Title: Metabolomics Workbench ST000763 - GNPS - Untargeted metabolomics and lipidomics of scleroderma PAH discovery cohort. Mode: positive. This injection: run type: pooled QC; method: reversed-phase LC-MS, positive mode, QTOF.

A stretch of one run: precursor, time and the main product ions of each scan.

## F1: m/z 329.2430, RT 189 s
m/e       INTENSITY
-------------------
62.062    2
80.975    2
98.985    15
100.114   2
174.993   12
176.990   5
196.141   1
251.001   5
252.998   5
273.265   1
287.178   1
312.182   1
312.299   3
329.243   100

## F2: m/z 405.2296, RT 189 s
m/e       INTENSITY
-------------------
173.131   2
207.098   2
282.050   1
320.236   4
323.228   48
323.256   6
327.297   1
327.957   5
363.232   11
364.244   4
364.263   1
405.230   100

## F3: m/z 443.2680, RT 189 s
m/e       INTENSITY
-------------------
98.976    1
191.021   1
309.210   62
323.228   72
324.236   2
339.003   1
341.237   2
365.247   1
383.253   23
383.290   2
443.264   100

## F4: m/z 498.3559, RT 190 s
m/e       INTENSITY
-------------------
100.113   22
299.164   20
327.293   66
331.301   8
344.936   10
372.971   42
399.247   100
403.346   9
435.288   45
453.288   11
463.115   11
463.375   21
463.421   16
498.350   84

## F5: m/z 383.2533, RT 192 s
m/e       INTENSITY
-------------------
81.069    1
98.979    1
100.114   2
193.123   1
284.158   3
309.213   13
322.199   1
323.226   100
324.219   4
325.292   3
341.242   1
383.253   47

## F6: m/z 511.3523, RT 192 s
m/e       INTENSITY
-------------------
57.076    1
59.064    19
88.074    4
88.114    1
100.109   1
184.073   5
449.217   6
465.242   18
466.366   3
511.349   100

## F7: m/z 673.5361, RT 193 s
m/e       INTENSITY
-------------------
100.113   12
329.238   21
367.286   3
511.312   5
574.403   100
574.432   4
574.471   1
613.416   29
613.492   3
613.521   4
637.426   10
655.447   6
673.544   31

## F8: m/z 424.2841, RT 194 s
m/e       INTENSITY
-------------------
88.115    6
100.114   8
133.087   8
208.167   13
237.149   45
239.145   21
266.154   17
282.140   8
323.222   32
325.280   25
383.254   6
389.318   7
407.336   16
424.281   100

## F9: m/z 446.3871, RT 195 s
m/e       INTENSITY
-------------------
59.063    26
60.063    4
60.084    3
88.078    3
100.113   8
165.086   4
244.185   3
281.242   9
342.022   3
347.216   2
411.398   3
429.352   4
429.392   7
446.390   100

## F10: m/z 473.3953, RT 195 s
m/e       INTENSITY
-------------------
67.062    1
70.066    2
88.077    45
88.113    30
173.125   1
198.188   1
228.197   1
244.192   2
271.236   1
413.259   2
471.875   1
473.393   100

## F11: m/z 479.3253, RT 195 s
m/e       INTENSITY
-------------------
59.064    40
88.075    16
88.113    29
89.084    4
89.117    12
112.075   6
140.070   6
396.218   4
443.371   12
443.393   6
461.379   57
479.326   100

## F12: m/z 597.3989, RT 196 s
m/e       INTENSITY
-------------------
100.113   21
165.091   65
281.256   30
301.219   27
317.270   20
319.226   23
429.378   28
544.471   45
561.491   23
562.464   19
562.490   100
562.515   15
579.509   39
580.511   69

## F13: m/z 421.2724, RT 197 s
m/e       INTENSITY
-------------------
84.090    3
113.002   12
169.026   61
198.955   12
256.997   11
257.007   14
300.987   15
320.192   3
338.171   12
338.972   8
339.005   5
344.045   6
361.047   3
421.275   100

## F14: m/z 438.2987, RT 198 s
m/e       INTENSITY
-------------------
88.113    2
100.116   3
112.999   15
169.026   69
239.144   5
273.964   2
339.263   2
393.293   3
402.338   4
420.357   3
421.269   100
421.350   3
421.371   2
438.295   28

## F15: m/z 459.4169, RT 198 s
m/e       INTENSITY
-------------------
69.048    3
74.098    76
88.077    18
89.081    12
100.111   16
163.076   16
399.257   76
459.420   100

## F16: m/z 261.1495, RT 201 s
m/e       INTENSITY
-------------------
54.987    6
88.079    6
98.977    100
99.981    25
140.004   32
141.006   19
158.998   41
159.033   29
159.998   14
160.036   28
200.029   8
201.020   8
201.063   4
261.147   26

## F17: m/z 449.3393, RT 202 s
m/e       INTENSITY
-------------------
59.064    52
100.109   3
209.117   1
282.939   1
308.145   4
350.218   3
413.305   2
449.338   100

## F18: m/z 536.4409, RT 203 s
m/e       INTENSITY
-------------------
83.087    1
100.113   9
153.057   10
281.038   2
326.957   2
399.052   3
419.353   100
437.358   14
460.376   20
478.387   11

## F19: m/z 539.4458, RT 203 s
m/e       INTENSITY
-------------------
59.064    100
100.110   53
135.077   7
419.245   12
479.269   13
479.282   39
479.314   52
479.351   90

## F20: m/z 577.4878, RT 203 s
m/e       INTENSITY
-------------------
261.217   3
279.237   6
291.219   4
405.359   3
405.372   4
429.379   3
435.344   3
460.379   24
463.379   7
477.396   3
478.386   49
559.464   56
560.465   5
577.481   100

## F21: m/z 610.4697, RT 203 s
m/e       INTENSITY
-------------------
88.081    2
88.111    2
100.112   14
279.228   10
281.242   4
297.247   3
547.476   4
557.446   2
575.449   4
575.473   3
575.510   4
593.478   13
593.521   3
610.466   100

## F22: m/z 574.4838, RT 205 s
m/e       INTENSITY
-------------------
100.112   7
277.216   23
279.232   19
373.312   3
437.336   3
441.349   3
460.363   3
473.363   7
487.383   4
515.318   3
521.434   10
539.443   17
556.442   9
557.455   100

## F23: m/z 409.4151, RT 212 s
m/e       INTENSITY
-------------------
71.087    4
83.087    4
100.112   50
149.023   100
150.027   50
167.034   14
168.037   9
279.155   6
280.160   10
310.312   3
349.240   6
391.358   7
392.288   81
409.414   31

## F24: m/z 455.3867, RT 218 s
m/e       INTENSITY
-------------------
59.063    15
100.114   15
101.117   5
173.125   4
301.140   4
338.191   10
356.212   7
356.232   6
395.400   5
413.269   14
414.269   100
438.323   5
438.372   7
438.397   10

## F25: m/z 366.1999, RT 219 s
m/e       INTENSITY
-------------------
88.076    5
88.114    31
89.061    3
100.115   5
181.062   11
201.044   31
212.140   2
223.104   14
237.166   23
279.094   100
279.179   5
282.178   23
324.151   6
331.257   4

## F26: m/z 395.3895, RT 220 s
m/e       INTENSITY
-------------------
57.071    7
100.115   12
135.118   12
149.138   12
167.139   10
171.142   5
211.112   7
295.174   6
312.170   11
341.321   7
359.348   12
377.376   36
378.265   7
395.392   100

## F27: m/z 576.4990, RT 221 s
m/e       INTENSITY
-------------------
95.086    2
100.112   6
137.132   2
261.229   2
279.231   45
305.251   3
417.367   2
447.343   3
475.380   3
523.451   9
541.463   17
559.370   3
559.472   100
576.494   90

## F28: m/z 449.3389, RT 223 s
m/e       INTENSITY
-------------------
59.063    58
100.114   2
101.112   1
127.088   1
184.074   1
196.146   1
207.100   1
264.154   1
267.996   1
348.214   2
350.222   1
431.349   1
431.381   1
449.337   100

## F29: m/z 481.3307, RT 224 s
m/e       INTENSITY
-------------------
167.069   8
168.074   6
169.026   12
220.142   6
327.288   100
382.191   7
421.271   20
428.363   14
446.358   8
446.378   15
463.319   29
463.399   7
464.378   7
481.327   34

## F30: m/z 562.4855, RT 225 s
m/e       INTENSITY
-------------------
88.117    3
100.113   21
104.105   2
181.022   3
184.077   3
240.094   2
445.347   5
445.368   12
502.375   2
544.480   3
545.418   3
545.453   2
560.665   2
562.483   100

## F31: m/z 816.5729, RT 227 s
m/e       INTENSITY
-------------------
184.073   11
185.076   1
426.182   1
676.468   1
716.487   1
780.533   1
780.575   1
798.561   15
816.570   100

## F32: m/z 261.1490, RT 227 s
m/e       INTENSITY
-------------------
96.992    5
98.976    100
99.979    28
140.001   31
141.006   25
141.043   5
158.995   31
159.038   16
160.002   29
160.035   26
200.059   4
201.063   13
219.116   4
244.137   8

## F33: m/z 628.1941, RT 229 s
m/e       INTENSITY
-------------------
207.032   7
223.064   25
241.074   3
266.999   21
281.051   22
297.084   8
341.019   19
355.071   90
371.102   100
429.090   16
445.120   30
593.158   8
611.170   6
628.196   67

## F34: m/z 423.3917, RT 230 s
m/e       INTENSITY
-------------------
88.079    41
88.113    33
100.113   10
125.061   11
127.085   18
214.992   24
258.980   20
282.182   20
321.207   11
324.124   15
324.326   79
363.038   12
405.341   100
423.388   73

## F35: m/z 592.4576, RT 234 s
m/e       INTENSITY
-------------------
100.112   27
279.230   4
459.347   17
461.359   3
475.371   2
493.361   2
521.439   2
534.348   2
539.444   4
557.456   8
575.438   2
575.468   5
575.491   2
592.456   100

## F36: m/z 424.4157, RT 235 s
m/e       INTENSITY
-------------------
55.057    2
83.087    9
100.113   100
136.973   6
164.969   5
182.978   6
208.170   6
239.148   8
295.098   3
308.261   2
325.286   22
407.229   9
407.341   7
424.416   71

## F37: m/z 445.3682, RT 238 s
m/e       INTENSITY
-------------------
59.068    5
147.061   5
165.087   20
165.099   13
167.069   10
233.165   5
346.015   5
389.305   12
403.353   7
409.341   8
417.372   6
427.354   100
428.316   6
428.369   6

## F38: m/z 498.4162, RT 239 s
m/e       INTENSITY
-------------------
59.062    17
60.080    5
100.109   8
100.116   11
101.099   4
199.072   10
299.166   12
316.909   4
372.959   5
372.978   16
399.248   100
403.010   15
445.405   18
463.385   20

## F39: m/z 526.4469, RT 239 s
m/e       INTENSITY
-------------------
88.076    31
88.113    100
100.114   3
327.201   1
341.184   5
455.427   2
473.434   2
491.440   3
509.422   1

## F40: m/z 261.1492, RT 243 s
m/e       INTENSITY
-------------------
98.976    100
99.977    25
140.000   13
140.010   4
141.004   19
158.997   14
159.033   23
160.001   19
160.034   11
200.060   4
201.028   11
201.066   16
201.100   5
219.085   7

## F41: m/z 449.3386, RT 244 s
m/e       INTENSITY
-------------------
59.063    56
100.113   2
266.948   1
349.175   1
350.184   1
350.214   2
350.342   11
389.053   1
389.249   1
413.331   1
449.337   100

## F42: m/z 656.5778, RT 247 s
m/e       INTENSITY
-------------------
83.087    1
100.113   23
266.158   2
309.042   2
557.467   1
571.399   3
594.378   2
596.423   9
597.417   5
620.401   2
620.435   1
621.422   1
621.442   2
656.583   100

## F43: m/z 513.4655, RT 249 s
m/e       INTENSITY
-------------------
55.058    8
59.063    9
100.114   100
327.205   31
328.200   51
352.268   16
381.337   17
382.345   11
392.360   17
418.348   23
478.336   49
478.358   62
496.373   83
496.388   47

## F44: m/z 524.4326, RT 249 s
m/e       INTENSITY
-------------------
100.114   11
153.051   7
184.073   16
279.197   13
349.253   4
419.348   32
425.378   5
431.080   7
447.129   5
461.367   9
471.449   5
479.374   100
489.423   5
524.439   10

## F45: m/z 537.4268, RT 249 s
m/e       INTENSITY
-------------------
59.063    24
88.077    1
99.091    1
100.109   3
375.287   1
433.301   5
435.306   4
438.400   2
537.424   100

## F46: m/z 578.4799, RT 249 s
m/e       INTENSITY
-------------------
100.113   7
279.194   3
279.233   3
293.210   3
321.241   4
391.317   4
419.355   13
449.367   2
461.370   11
479.372   78
525.464   7
543.477   17
561.484   57
578.477   100

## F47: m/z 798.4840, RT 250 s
m/e       INTENSITY
-------------------
119.086   2
149.021   3
167.034   2
184.072   8
185.075   1
279.157   2
391.285   14
563.266   1
699.333   2
699.375   5
738.412   1
780.513   2
780.553   8
798.481   100

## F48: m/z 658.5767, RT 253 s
m/e       INTENSITY
-------------------
83.086    2
100.113   30
133.081   1
318.179   1
473.253   3
595.427   1
596.816   1
597.428   3
598.426   17
599.419   1
599.452   1
641.387   2
641.466   2
658.577   100

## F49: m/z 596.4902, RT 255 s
m/e       INTENSITY
-------------------
100.113   17
155.068   3
419.352   35
461.360   6
479.371   4
497.472   2
515.478   9
525.464   8
533.492   2
543.475   30
561.484   33
578.486   5
579.495   29
596.488   100

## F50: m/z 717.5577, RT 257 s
m/e       INTENSITY
-------------------
184.073   26
429.368   2
445.318   1
463.330   14
574.399   1
597.410   1
617.176   2
618.177   4
618.537   1
657.431   2
673.403   1
699.534   3
700.368   2
717.552   100

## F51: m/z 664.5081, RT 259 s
m/e       INTENSITY
-------------------
88.075    2
100.113   13
133.099   2
311.204   1
419.297   3
565.404   34
579.428   2
601.418   3
604.422   5
606.423   3
611.461   2
629.537   3
647.440   2
664.508   100

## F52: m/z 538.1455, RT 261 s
m/e       INTENSITY
-------------------
191.002   3
207.032   48
223.063   95
265.021   3
281.051   100
297.084   15
299.062   16
326.965   3
341.018   2
415.034   5
431.074   2
503.109   10
521.118   45
538.146   43

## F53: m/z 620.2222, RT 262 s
m/e       INTENSITY
-------------------
100.113   46
341.007   3
508.980   8
525.005   3
525.215   20
537.251   15
555.251   5
555.273   9
587.041   9
602.128   4
602.433   4
603.062   3
603.079   3
620.219   100

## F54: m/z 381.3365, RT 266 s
m/e       INTENSITY
-------------------
88.110    6
100.111   9
127.085   16
172.942   11
239.148   23
248.157   8
260.949   22
260.959   12
282.224   11
320.997   9
321.221   21
345.319   12
364.314   16
381.333   100

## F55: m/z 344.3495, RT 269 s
m/e       INTENSITY
-------------------
98.985    6
100.112   1
152.061   2
153.072   1
174.991   5
215.024   3
233.037   1
251.000   5
251.043   1
327.006   12
327.076   42
327.200   4
327.215   1
344.349   100

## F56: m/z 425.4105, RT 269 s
m/e       INTENSITY
-------------------
70.069    3
88.077    100
88.113    68
100.112   1
208.174   2
239.151   1
325.283   4
326.284   5
425.409   84

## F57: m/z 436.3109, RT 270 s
m/e       INTENSITY
-------------------
98.976    3
149.023   23
154.059   3
167.033   3
279.166   3
310.208   6
324.217   5
352.256   3
374.269   9
376.289   53
391.286   18
418.345   6
419.323   3
436.310   100

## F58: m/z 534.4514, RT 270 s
m/e       INTENSITY
-------------------
100.113   33
249.182   4
267.163   5
281.174   3
305.217   3
309.204   5
323.226   4
351.242   3
357.071   3
365.253   5
417.333   5
433.956   3
435.346   100
534.450   87

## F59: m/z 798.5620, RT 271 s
m/e       INTENSITY
-------------------
184.072   13
391.286   3
780.551   23
798.559   100

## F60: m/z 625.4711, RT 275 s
m/e       INTENSITY
-------------------
59.062    15
100.114   5
101.114   3
105.066   2
145.100   2
500.161   2
505.400   3
547.383   2
565.375   2
589.475   2
590.213   8
607.438   4
608.536   2
625.471   100

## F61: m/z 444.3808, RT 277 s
m/e       INTENSITY
-------------------
100.114   13
102.126   2
132.140   2
137.095   5
165.094   6
168.101   2
199.082   8
315.173   5
399.253   12
399.366   8
427.302   4
427.330   12
427.368   6
444.381   100

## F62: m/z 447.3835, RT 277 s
m/e       INTENSITY
-------------------
100.116   8
137.089   8
149.020   4
165.093   27
166.107   6
177.092   25
247.169   5
309.001   8
319.307   8
348.325   31
387.355   11
387.366   9
429.371   81
447.377   100

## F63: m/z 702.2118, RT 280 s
m/e       INTENSITY
-------------------
207.032   5
223.063   18
266.999   14
281.051   21
297.082   12
315.093   4
341.018   34
355.070   73
371.101   71
429.089   53
445.120   49
519.138   4
667.175   17
702.214   100

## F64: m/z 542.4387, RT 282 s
m/e       INTENSITY
-------------------
55.059    2
83.088    3
88.079    4
100.113   46
222.992   14
225.005   37
465.288   9
477.294   29
495.299   5
507.339   100
524.353   5
524.364   14
525.331   7
525.352   5

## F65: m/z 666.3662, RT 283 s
m/e       INTENSITY
-------------------
100.111   3
100.120   3
271.218   3
279.116   4
335.166   2
433.162   1
453.119   4
509.183   11
549.396   4
603.422   2
621.309   83
621.358   3
648.271   2
666.365   100

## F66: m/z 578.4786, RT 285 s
m/e       INTENSITY
-------------------
100.112   18
183.064   5
263.234   5
279.237   5
307.271   3
406.401   3
419.351   4
461.360   5
479.363   3
479.377   5
507.450   3
525.468   16
543.478   45
561.488   100

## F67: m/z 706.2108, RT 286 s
m/e       INTENSITY
-------------------
355.070   8
357.071   16
359.066   12
371.100   8
372.104   8
373.096   21
374.102   8
375.095   12
431.088   14
433.085   13
446.118   7
447.112   12
671.167   9
706.208   100

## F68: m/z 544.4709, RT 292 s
m/e       INTENSITY
-------------------
55.059    4
83.087    6
100.113   70
225.009   6
227.002   3
440.133   6
445.359   13
484.113   15
485.361   18
509.334   6
509.353   6
527.276   6
527.333   8
544.479   100

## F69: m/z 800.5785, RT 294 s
m/e       INTENSITY
-------------------
184.073   14
185.078   1
523.479   3
738.448   1
764.544   1
782.566   21
800.575   100

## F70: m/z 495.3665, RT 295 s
m/e       INTENSITY
-------------------
125.059   14
153.055   22
169.048   8
225.114   3
375.317   4
378.213   2
389.341   3
391.362   4
413.249   4
413.269   16
419.350   100
435.341   6
438.511   3
495.368   85

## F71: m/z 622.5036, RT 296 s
m/e       INTENSITY
-------------------
100.113   46
193.084   16
417.371   16
445.364   96
502.329   26
505.384   41
505.399   52
527.213   22
544.477   23
557.241   32
562.347   100
562.377   39
569.289   9
604.474   14

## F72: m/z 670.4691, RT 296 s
m/e       INTENSITY
-------------------
100.117   1
105.068   12
129.056   1
385.297   9
505.339   4
555.383   6
566.335   1
625.397   30
625.426   16
635.518   1
652.464   3
670.467   100

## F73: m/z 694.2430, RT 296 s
m/e       INTENSITY
-------------------
100.115   4
135.055   2
579.496   5
579.532   100
609.480   7
694.237   18

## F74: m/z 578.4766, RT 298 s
m/e       INTENSITY
-------------------
100.112   39
116.108   5
419.358   4
431.384   5
435.346   5
443.345   4
443.394   4
461.359   5
461.387   6
479.205   5
479.369   7
525.462   23
543.478   48
561.486   100

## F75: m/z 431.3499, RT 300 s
m/e       INTENSITY
-------------------
84.080    1
88.118    4
100.116   3
161.143   3
165.057   3
165.092   7
166.096   7
167.072   8
167.092   9
193.083   2
207.096   4
207.914   2
403.382   5
431.348   100

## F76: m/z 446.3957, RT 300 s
m/e       INTENSITY
-------------------
95.088    2
139.075   8
140.079   3
164.109   4
165.091   54
193.089   2
205.120   3
289.288   3
290.293   6
307.297   4
308.304   9
418.373   6
428.388   100
429.373   28

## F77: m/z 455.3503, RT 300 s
m/e       INTENSITY
-------------------
100.113   16
101.113   9
175.013   8
296.201   9
340.232   7
356.218   3
356.235   22
413.226   7
413.251   13
414.245   7
414.271   100
438.427   22

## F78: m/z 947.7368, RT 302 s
m/e       INTENSITY
-------------------
362.277   8
485.358   100
502.296   19
503.303   9
638.449   8
697.519   27
697.548   8
773.499   6
848.591   6
885.473   6
887.419   27
887.482   16
930.577   10
947.740   25

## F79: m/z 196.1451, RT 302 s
m/e       INTENSITY
-------------------
69.962    10
71.942    13
112.050   30
113.950   100
127.084   3
131.961   3
137.109   4
154.099   31
154.976   92
168.105   3
178.129   4
179.084   12
179.102   8
196.143   59

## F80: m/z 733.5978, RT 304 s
m/e       INTENSITY
-------------------
184.073   29
657.531   1
675.542   100
733.593   17

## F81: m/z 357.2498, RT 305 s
m/e       INTENSITY
-------------------
100.112   3
101.122   1
162.945   24
222.031   2
236.231   2
236.247   4
254.147   1
264.262   5
348.244   33
357.250   100

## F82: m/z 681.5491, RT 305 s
m/e       INTENSITY
-------------------
468.476   2
468.491   1
474.466   3
492.475   1
498.485   11
621.485   1
622.476   22
664.451   1
679.399   1
681.547   100

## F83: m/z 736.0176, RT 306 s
m/e       INTENSITY
-------------------
184.073   36
514.454   21
618.184   13
638.452   23
639.439   17
675.542   32
676.469   11
676.545   16
677.551   63
697.521   47
698.528   24
705.515   13
706.009   43
736.012   100

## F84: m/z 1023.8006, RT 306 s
m/e       INTENSITY
-------------------
184.077   12
262.256   4
514.458   7
518.499   11
519.492   25
537.525   11
638.449   10
638.486   5
639.445   5
675.539   70
697.528   63
698.515   3
1005.650  26
1023.802  100

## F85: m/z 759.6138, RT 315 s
m/e       INTENSITY
-------------------
184.073   27
683.552   1
701.559   100
759.607   20

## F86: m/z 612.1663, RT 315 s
m/e       INTENSITY
-------------------
207.033   16
223.063   33
248.985   2
265.019   4
267.002   9
281.051   100
297.082   54
299.062   9
355.071   96
371.100   6
373.080   7
489.053   3
595.131   20
612.164   97

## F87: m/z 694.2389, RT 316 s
m/e       INTENSITY
-------------------
83.088    1
100.113   25
100.136   1
217.124   1
407.258   2
579.518   5
579.542   13
694.241   100

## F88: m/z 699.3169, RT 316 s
m/e       INTENSITY
-------------------
83.087    12
100.113   54
184.073   100
639.162   25

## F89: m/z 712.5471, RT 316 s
m/e       INTENSITY
-------------------
184.073   39
280.256   1
500.474   1
518.492   4
529.484   2
540.441   1
540.478   19
581.460   1
653.474   2
664.467   29
695.540   2
701.556   100
702.569   9
712.540   69

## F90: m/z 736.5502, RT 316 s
m/e       INTENSITY
-------------------
100.110   1
184.072   23
678.506   100
678.589   1
736.544   28

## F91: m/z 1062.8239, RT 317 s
m/e       INTENSITY
-------------------
184.074   9
540.477   4
664.469   15
698.521   2
700.526   4
701.525   3
701.556   71
701.599   3
723.543   51
724.534   14
724.560   4
725.546   5
847.521   3
1062.818  100
